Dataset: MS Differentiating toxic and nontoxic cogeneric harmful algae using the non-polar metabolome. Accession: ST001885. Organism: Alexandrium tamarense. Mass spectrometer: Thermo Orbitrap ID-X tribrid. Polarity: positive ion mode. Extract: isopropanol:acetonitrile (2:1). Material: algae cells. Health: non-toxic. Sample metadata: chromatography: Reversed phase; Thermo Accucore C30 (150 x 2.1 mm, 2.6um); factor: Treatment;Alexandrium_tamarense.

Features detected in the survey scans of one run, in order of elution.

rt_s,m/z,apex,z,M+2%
168,762.531,4.3e5,-,-
168,754.478,3.6e5,-,-
168,794.556,3.6e6,1,19
168,886.583,1.3e6,1,-
168,692.488,5.4e5,-,-
168,809.500,5.1e5,-,-
168,956.682,5.1e5,1,-
168,1559.932,4.2e5,-,-
168,986.584,3.9e5,-,-
169,728.568,7.4e5,-,-
169,979.539,6.7e5,-,-
169,694.504,6.4e5,1,-
169,950.584,3.2e6,1,17
169,436.342,1.3e6,1,-
169,478.389,7.6e5,-,-
169,787.554,7.5e5,-,-
169,955.542,6.0e5,-,-
169,417.377,5.2e5,-,-
169,1419.926,4.3e5,-,-
169,658.489,3.8e5,-,-
170,700.536,1.9e6,1,-
170,934.641,1.5e6,1,-
170,360.326,1.5e6,-,-
170,850.583,1.2e6,1,-
170,946.640,1.2e6,1,-
170,1006.698,1.1e6,1,-
170,636.505,6.3e5,-,-
170,704.510,4.6e5,-,-
170,962.672,4.0e5,-,-
170,1022.692,3.8e5,-,-
171,874.641,2.4e6,1,-
171,1558.935,2.1e6,-,-
171,1744.068,1.1e6,-,-
171,770.557,9.0e5,1,-
171,734.557,6.7e5,1,-
171,706.525,6.0e5,1,-
171,550.468,6.0e5,-,-
171,898.641,4.1e5,-,-
171,998.693,4.0e5,-,-
171,1544.000,7.0e5,-,-
171,871.589,4.9e5,-,-
171,1020.714,4.2e5,-,-
172,1004.631,1.3e6,1,-
172,940.651,1.0e6,1,-
172,1938.175,9.3e5,-,-
172,784.573,9.2e5,-,-
172,904.724,9.0e5,-,-
172,903.618,4.6e5,-,-
172,1583.028,4.4e5,-,-
172,750.552,3.5e6,1,-
172,1935.164,3.0e6,1,69
172,870.609,1.8e6,1,-
172,1046.678,8.4e5,-,-
172,751.477,6.9e5,-,-
172,574.468,4.1e5,-,-
173,813.526,3.6e6,1,-
173,769.489,3.4e6,1,19
173,856.594,2.6e6,1,19
173,589.425,9.6e5,-,-
173,624.462,8.5e5,-,-
173,635.467,5.9e5,-,-
173,752.479,5.8e5,-,-
173,852.574,5.2e5,-,-
173,340.357,3.3e6,1,-
173,688.536,3.2e6,1,-
173,905.574,1.5e6,1,-
173,983.561,8.5e5,-,-
173,173.449,8.2e5,-,-
173,766.583,5.5e5,-,-
173,800.531,5.5e5,-,-
173,780.281,5.0e5,-,-
173,792.825,4.9e5,-,-
173,798.516,4.7e5,-,-
173,1584.032,4.6e5,-,-
173,335.258,4.4e5,-,-
174,744.541,2.6e6,1,-
174,173.448,1.1e6,-,-
174,1750.036,9.0e5,1,74
174,908.625,8.4e5,1,-
174,827.541,6.4e5,1,-
174,930.540,4.6e5,-,-
174,1851.207,4.5e5,-,-
174,842.579,4.5e5,-,-
174,988.599,2.5e6,1,31
174,889.602,8.8e5,-,-
174,754.604,5.9e5,-,-
174,828.562,4.7e5,-,-
174,811.515,3.8e5,-,-
175,437.483,2.9e6,1,-
175,850.560,2.2e6,-,-
175,812.512,1.4e6,1,-
175,788.567,1.3e6,1,-
175,830.578,1.3e6,1,-
175,696.520,1.2e6,1,-
175,776.233,1.0e6,1,-
175,807.445,9.9e5,1,-
175,712.515,8.5e5,1,-
175,983.574,8.3e5,1,-
175,975.667,6.3e5,-,-
175,726.552,5.8e5,-,-
175,852.556,5.5e5,1,-
175,853.579,5.3e5,-,-
175,612.484,5.1e5,-,-
175,841.578,4.8e5,-,-
175,1518.954,4.5e5,1,51
175,826.619,3.8e5,-,-
176,1000.599,1.3e6,1,26
176,780.493,1.0e6,1,-
176,902.614,7.2e5,-,-
176,806.509,6.2e5,-,-
176,807.522,3.8e5,-,-
176,772.573,2.3e6,1,-
176,416.373,8.6e5,1,-
176,478.389,5.9e5,1,-
176,724.551,3.9e5,-,-
177,405.213,2.0e6,-,-
177,436.342,1.1e6,1,-
177,958.698,1.0e6,1,-
177,875.635,6.0e5,1,-
177,759.661,1.1e6,1,-
177,842.554,7.2e5,1,-
177,929.625,6.7e5,1,21
177,722.536,4.7e5,1,-
178,391.366,1.7e6,1,-
178,832.572,1.2e6,1,21
178,414.442,1.0e6,1,-
178,796.615,9.1e5,1,-
178,413.421,8.9e5,1,-
178,506.441,8.9e5,1,-
178,825.584,8.8e5,1,-
178,759.743,6.9e5,1,-
178,442.473,6.1e5,1,-
178,601.444,5.6e5,1,-
178,1418.923,5.4e5,1,55
178,413.266,4.5e5,-,-
178,760.572,3.2e6,1,11
178,793.486,2.4e6,1,14
178,871.620,1.5e6,1,19
178,846.609,1.2e6,1,-
178,710.578,1.0e6,1,-
178,624.520,6.4e5,1,-
178,684.562,3.9e5,-,-
179,790.562,3.9e5,-,-
179,1228.705,1.3e6,1,29
179,855.594,1.2e6,-,-
179,561.451,5.1e5,-,-
179,596.489,4.7e5,1,-
179,787.693,3.7e5,1,-
179,885.474,3.7e5,1,-
180,720.541,3.3e6,1,15
180,838.527,1.3e6,1,-
180,706.719,1.1e6,1,13
180,852.599,9.2e5,1,16
180,978.703,6.7e5,1,-
180,694.504,4.6e5,1,-
180,800.531,4.0e5,1,-
180,983.702,3.7e5,-,-
181,732.541,3.3e6,1,15
181,1611.984,2.7e6,1,58
181,574.468,2.6e6,1,-
181,633.452,2.4e6,1,-
181,771.589,1.3e6,1,15
181,882.609,1.2e6,1,-
181,762.531,1.2e6,1,15
181,1163.881,1.2e6,1,-
181,851.563,1.1e6,1,-
181,727.592,9.3e5,-,-
181,1651.021,8.8e5,1,59
181,331.227,7.8e5,1,-
181,896.625,7.0e5,1,-
181,795.505,6.9e5,1,-
181,359.258,6.5e5,-,-
181,829.594,5.9e5,1,-
181,833.460,4.7e5,1,-
181,837.531,4.5e5,-,-
181,1002.615,3.1e6,1,21
181,657.513,1.8e6,1,-
181,746.536,1.3e6,1,19
181,839.542,1.2e6,-,-
181,800.604,9.1e5,-,-
181,870.588,9.0e5,-,-
181,419.316,8.5e5,1,-
181,1751.053,7.9e5,1,84
181,829.584,7.6e5,1,-
181,621.473,7.4e5,-,-
181,861.479,4.4e5,-,-
181,1008.863,3.6e5,-,-
182,752.589,1.7e6,1,-
182,854.542,9.6e5,1,-
182,774.567,4.3e5,1,-
182,829.486,3.7e5,-,-
182,824.531,2.9e6,1,14
182,736.573,2.8e6,1,11
182,796.573,1.3e6,1,21
182,828.599,1.2e6,1,36
182,662.499,6.4e5,1,-
182,508.556,5.9e5,-,-
182,961.511,4.9e5,1,-
183,756.493,1.9e6,1,-
183,666.552,1.6e6,1,-
183,842.593,6.1e5,1,-
183,682.526,4.5e5,1,-
183,915.631,4.2e5,-,-
183,726.588,2.6e6,-,-
183,830.509,1.3e6,-,-
183,744.520,6.7e5,-,-
183,690.531,3.7e5,-,-
183,879.161,3.6e5,-,-
184,740.604,2.1e6,1,12
184,978.615,1.5e6,1,-
184,639.483,5.0e5,-,-
184,324.326,5.0e5,-,-
184,661.465,1.5e6,1,-
184,839.600,1.4e6,1,-
185,793.486,1.1e6,1,-
185,312.326,5.8e5,-,-
185,709.566,1.1e6,-,-
185,868.570,1.1e6,1,-
185,660.505,9.0e5,1,-
185,1071.607,8.9e5,-,-
185,462.415,7.1e5,-,-
185,764.531,4.7e5,-,-
185,751.491,4.3e5,-,-
186,708.562,1.5e6,-,-
186,844.593,4.5e5,-,-
187,840.543,1.3e6,-,-
187,742.562,1.0e6,-,-
187,173.449,9.6e5,-,-
187,628.912,6.7e5,1,-
187,1500.068,5.4e5,-,-
187,898.640,5.0e5,-,-
187,626.598,4.8e5,-,-
188,1616.015,3.2e6,1,50
188,740.546,9.3e5,1,-
188,333.242,8.4e5,-,-
188,698.499,7.6e5,1,-
188,884.625,7.2e5,1,-
188,925.533,6.5e5,1,-
188,792.898,4.6e5,-,-
188,835.476,4.1e5,-,-
188,826.546,2.9e6,1,20
188,670.468,2.5e6,1,-
188,635.467,2.3e6,1,-
188,1439.022,2.0e6,1,42
188,797.519,7.3e5,-,-
188,760.573,6.2e5,-,-
188,841.546,5.8e5,-,-
188,351.268,5.4e5,-,-
189,173.448,9.0e5,-,-
189,959.574,7.7e5,-,-
189,845.574,7.3e5,-,-
189,831.502,7.0e5,-,-
189,924.656,6.4e5,1,-
189,580.397,5.1e5,-,-
189,611.450,3.9e5,-,-
189,1446.954,1.0e6,1,44
189,1579.021,7.2e5,1,55
189,844.630,4.9e5,-,-
189,879.576,4.0e5,-,-
190,838.546,3.1e6,1,-
190,686.557,2.5e6,1,-
190,832.593,2.1e6,1,15
190,1028.631,6.0e5,1,-
190,383.400,5.9e5,-,-
190,610.447,5.7e5,-,-
190,578.897,5.0e5,2,-
190,866.578,3.6e5,-,-
190,876.656,2.0e6,1,22
190,605.420,1.3e6,1,-
190,931.649,9.5e5,1,-
190,587.410,9.1e5,1,-
190,843.502,5.3e5,1,-
190,810.540,4.9e5,-,-
190,811.543,4.4e5,-,-
191,870.588,1.9e6,1,-
191,787.464,1.3e6,1,-
191,649.458,6.7e5,-,-
191,818.605,5.8e5,-,-
191,1231.815,5.1e5,1,-
191,778.584,4.9e5,1,-
191,1386.920,4.7e5,1,-
192,812.604,1.8e6,1,-
192,830.614,1.5e6,1,-
192,664.536,1.5e6,1,13
192,841.579,1.2e6,-,-
192,331.227,6.8e5,-,-
192,670.504,4.6e5,-,-
192,646.504,4.2e5,-,-
192,738.516,3.1e6,1,11
192,930.645,1.5e6,-,-
192,611.467,8.6e5,-,-
192,848.604,6.5e5,-,-
192,642.473,5.6e5,1,-
192,860.625,5.2e5,1,-
192,743.471,4.8e5,-,-
192,976.664,4.3e5,-,-
192,914.651,4.3e5,-,-
192,1556.024,4.1e5,-,-
192,622.504,4.0e5,-,-
192,558.872,3.9e5,-,-
192,797.556,3.7e5,-,-
193,1116.668,1.0e6,1,-
193,860.605,8.6e5,1,-
193,1563.060,6.0e5,1,-
193,906.565,5.6e5,-,-
193,770.557,1.1e6,-,-
194,1016.637,3.7e6,1,19
194,728.567,8.6e5,1,-
194,1645.117,7.1e5,1,-
194,816.543,3.7e5,-,-
194,1766.182,1.0e6,-,-
194,879.978,8.7e5,-,-
194,865.321,8.0e5,-,-
194,218.276,4.2e5,-,-
195,173.448,2.2e6,-,-
195,1767.185,2.0e6,1,-
195,838.619,1.5e6,1,-
195,866.310,4.7e5,-,-
195,904.599,3.4e6,1,14
195,788.604,2.7e6,1,-
196,1667.153,1.6e6,-,-
196,810.529,7.1e5,-,-
197,777.587,1.3e6,-,-
198,173.449,1.8e6,-,-
198,674.520,1.4e6,-,-
198,1931.425,1.2e6,-,-
198,778.714,1.0e6,-,-
198,771.562,6.4e5,-,-
198,616.515,2.2e6,1,-
198,766.503,1.1e6,-,-
198,653.441,7.3e5,-,-
198,846.636,4.7e5,-,-
199,746.557,1.9e6,1,-
199,808.524,9.5e5,-,-
199,388.357,9.0e5,-,-
199,1851.193,6.7e5,-,-
199,1425.006,3.4e6,1,55
199,1566.120,3.0e6,1,57
199,607.436,1.3e6,-,-
199,589.425,5.6e5,-,-
200,465.514,8.5e5,-,-
200,831.618,6.0e5,-,-
200,855.594,2.1e6,1,-
200,844.630,2.0e6,1,-
200,716.567,1.9e6,1,-
200,740.546,1.6e6,1,-
200,1400.982,1.5e6,1,65
200,1446.954,9.7e5,1,-
200,333.242,8.0e5,-,-
200,640.515,6.1e5,-,-
201,834.540,3.7e6,1,6
201,816.599,2.3e6,1,13
201,629.418,1.5e6,1,-
201,405.213,1.0e6,-,-
201,698.499,1.0e6,-,-
201,736.513,7.8e5,-,-
201,699.503,7.4e5,-,-
201,816.562,1.6e6,1,-
201,652.494,1.1e6,1,-
201,862.542,6.6e5,-,-
202,745.487,9.7e5,1,-
202,928.600,8.4e5,1,-
202,684.541,5.2e5,-,-
202,824.646,4.8e5,-,-
203,903.667,2.2e6,1,20
203,836.604,1.9e6,1,-
203,954.615,7.2e5,1,-
203,712.573,7.1e5,1,-
203,1068.668,6.5e5,1,-
203,812.604,4.6e5,-,-
203,768.635,4.0e5,-,-
204,811.497,2.6e6,1,12
204,539.428,9.2e5,1,-
204,834.573,8.2e5,1,-
204,604.551,7.7e5,-,-
204,1185.923,5.8e5,1,-
204,833.479,5.5e5,1,-
204,628.614,5.5e5,1,-
204,652.551,5.0e5,1,-
204,562.504,1.3e6,1,-
205,419.397,3.4e6,1,5
205,442.473,3.3e6,1,-
205,815.805,2.9e6,1,18
205,854.584,2.5e6,1,17
205,441.453,2.3e6,1,5
205,470.504,2.1e6,1,-
205,880.928,1.6e6,1,16
205,1212.213,1.3e6,1,43
205,787.693,1.2e6,1,-
205,512.551,5.4e5,1,-
205,859.539,5.3e5,1,-
205,894.944,4.5e5,1,-
205,1190.232,3.8e5,1,-
205,835.641,5.9e5,1,-
205,977.839,4.6e5,1,36
206,748.572,2.7e6,-,-
206,455.468,5.8e5,1,-
206,758.557,4.8e5,1,-
206,629.475,4.2e5,1,-
206,1256.736,1.4e6,1,24
